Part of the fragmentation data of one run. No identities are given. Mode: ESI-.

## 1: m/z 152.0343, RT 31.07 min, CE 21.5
152.0342 [100]
108.0440 [6]
122.0359 [3]

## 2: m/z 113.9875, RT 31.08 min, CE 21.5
68.9942 [100]
69.9976 [89]
113.9877 [15]
69.9219 [8]
69.9176 [7]
59.0487 [5]
57.0329 [4]
70.0285 [2]
97.9300 [2]

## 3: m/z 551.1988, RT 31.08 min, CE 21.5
112.9842 [100]
68.9942 [10]

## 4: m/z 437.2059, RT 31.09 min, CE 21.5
112.9842 [100]
68.9942 [8]
70.9459 [3]

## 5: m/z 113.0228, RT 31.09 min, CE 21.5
68.9943 [100]
59.0488 [2]

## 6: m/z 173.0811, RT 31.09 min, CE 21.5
173.0810 [100]
111.0801 [54]
112.9841 [10]
59.0122 [6]
78.9530 [6]
127.1113 [6]
129.0911 [5]
129.8776 [4]
76.9574 [3]
129.0539 [3]
112.0833 [3]
155.8863 [3]
63.9154 [2]
60.0019 [2]

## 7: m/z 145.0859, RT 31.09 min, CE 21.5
115.9193 [100]
100.9321 [34]
83.0488 [25]
101.0592 [22]
145.0858 [19]
99.0801 [12]
116.9193 [11]
116.9271 [7]
99.9244 [6]
101.9320 [4]
127.0387 [3]
110.0597 [3]
53.0132 [2]

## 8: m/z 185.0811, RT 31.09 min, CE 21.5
156.8938 [100]
141.0909 [80]
140.8985 [73]
185.0813 [65]
125.0955 [35]
97.0643 [10]

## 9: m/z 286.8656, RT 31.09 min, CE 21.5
254.8753 [100]
71.1023 [16]
112.9843 [15]
160.8880 [12]
254.9019 [5]
286.8662 [4]
97.0712 [3]
201.9984 [3]
202.0169 [3]
243.1903 [3]
176.8788 [3]

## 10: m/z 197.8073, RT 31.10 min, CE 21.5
197.8073 [100]
162.8381 [26]
160.8410 [10]
103.9751 [5]
112.9842 [3]
101.9795 [1]
61.9869 [1]

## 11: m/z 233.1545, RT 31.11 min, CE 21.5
233.1520 [100]
138.9989 [35]
201.9406 [12]
112.9842 [12]
200.9395 [11]
188.9422 [6]
159.8931 [5]
157.8843 [3]
200.8655 [3]
201.8647 [3]
159.0652 [2]
137.0030 [2]
176.9416 [2]
100.9247 [2]
158.8934 [2]
189.9411 [1]
83.0488 [1]
158.9295 [1]
142.9357 [1]
97.0642 [1]
158.8831 [1]
101.9316 [1]

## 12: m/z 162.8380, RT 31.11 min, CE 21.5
162.8381 [100]
119.0484 [12]
71.0628 [9]
118.9914 [8]
71.0121 [3]
91.0207 [3]
101.9228 [3]
147.0477 [2]
117.1411 [2]
89.0166 [2]

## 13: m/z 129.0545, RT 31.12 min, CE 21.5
85.0280 [100]
61.9869 [49]
101.0229 [30]
79.0278 [23]
129.0542 [22]
85.0236 [21]

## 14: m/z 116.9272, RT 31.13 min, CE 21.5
116.9272 [100]
99.9243 [10]
73.0280 [4]
100.9245 [1]
70.8868 [1]
70.8914 [1]

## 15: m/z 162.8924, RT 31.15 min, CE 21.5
162.8925 [100]
119.0491 [8]
118.9913 [6]
119.0124 [2]
92.9975 [1]
94.9236 [1]

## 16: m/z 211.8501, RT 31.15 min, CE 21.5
179.8585 [100]
180.8583 [45]
211.8483 [15]
167.1067 [3]
118.9232 [2]
112.9846 [2]
166.0591 [1]

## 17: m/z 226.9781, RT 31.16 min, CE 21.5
112.9842 [100]
68.9942 [8]

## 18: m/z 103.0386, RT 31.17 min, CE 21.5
57.0331 [100]
59.0488 [26]
103.0385 [23]
61.9870 [6]
54.9199 [5]

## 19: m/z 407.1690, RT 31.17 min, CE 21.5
112.9842 [100]
70.9064 [9]
68.9943 [7]
354.3089 [3]
71.0200 [3]
75.8764 [3]

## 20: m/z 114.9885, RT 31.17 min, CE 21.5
68.9942 [100]
99.9243 [56]
114.9886 [10]
97.9297 [8]
71.0125 [8]
71.0489 [6]
69.9979 [5]
89.9445 [4]

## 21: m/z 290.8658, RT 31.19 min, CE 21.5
258.8757 [100]
164.8878 [11]
290.8655 [3]
112.9846 [1]
260.7732 [1]
88.1189 [1]
197.1160 [1]
145.0043 [1]

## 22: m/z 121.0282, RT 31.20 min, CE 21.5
121.0282 [100]
94.0283 [3]
61.9870 [2]
100.8691 [2]

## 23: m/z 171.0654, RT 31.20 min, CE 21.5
112.9843 [100]
127.0752 [68]
76.9561 [52]
171.0658 [44]
74.9606 [28]
68.9942 [12]
109.0645 [8]
59.0123 [8]
127.1114 [8]
126.8794 [8]
52.9974 [6]
89.8725 [6]
91.0329 [5]

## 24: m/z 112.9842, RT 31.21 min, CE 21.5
68.9942 [100]
112.9842 [10]
59.0487 [2]

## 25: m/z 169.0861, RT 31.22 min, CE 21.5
125.0959 [100]
169.0861 [40]
97.0643 [10]
125.0596 [10]
71.0486 [8]
123.0803 [5]
83.0486 [4]
134.8645 [4]
66.0721 [3]
55.8931 [3]

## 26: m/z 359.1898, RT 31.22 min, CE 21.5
233.1650 [100]
112.9842 [54]
295.1809 [39]
359.1866 [37]
264.7697 [19]
296.8916 [18]
58.9050 [17]

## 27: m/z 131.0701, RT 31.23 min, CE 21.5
87.0436 [100]
131.0700 [99]
85.0642 [52]
113.9247 [33]
99.9243 [22]
113.0228 [15]
50.9583 [14]

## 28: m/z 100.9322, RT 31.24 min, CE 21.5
100.9320 [100]
67.0496 [2]

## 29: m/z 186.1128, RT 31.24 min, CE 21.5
186.1127 [100]
125.0959 [62]
158.8919 [15]
142.8971 [6]
99.9243 [4]
112.9842 [2]

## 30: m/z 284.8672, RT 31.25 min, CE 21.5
252.8771 [100]
158.8893 [11]
112.9841 [10]
70.9455 [10]
70.9490 [3]
284.8688 [2]
268.0096 [2]
70.9399 [2]

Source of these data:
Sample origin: Solanum lycopersicum
Instrument: Thermo Q Exactive Plus Orbitrap
Strain: Moneymaker
Extract: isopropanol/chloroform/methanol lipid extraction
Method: C30 reversed phase, negative mode
Treatment: hypoxia (48 h waterlogging)
Material: roots
This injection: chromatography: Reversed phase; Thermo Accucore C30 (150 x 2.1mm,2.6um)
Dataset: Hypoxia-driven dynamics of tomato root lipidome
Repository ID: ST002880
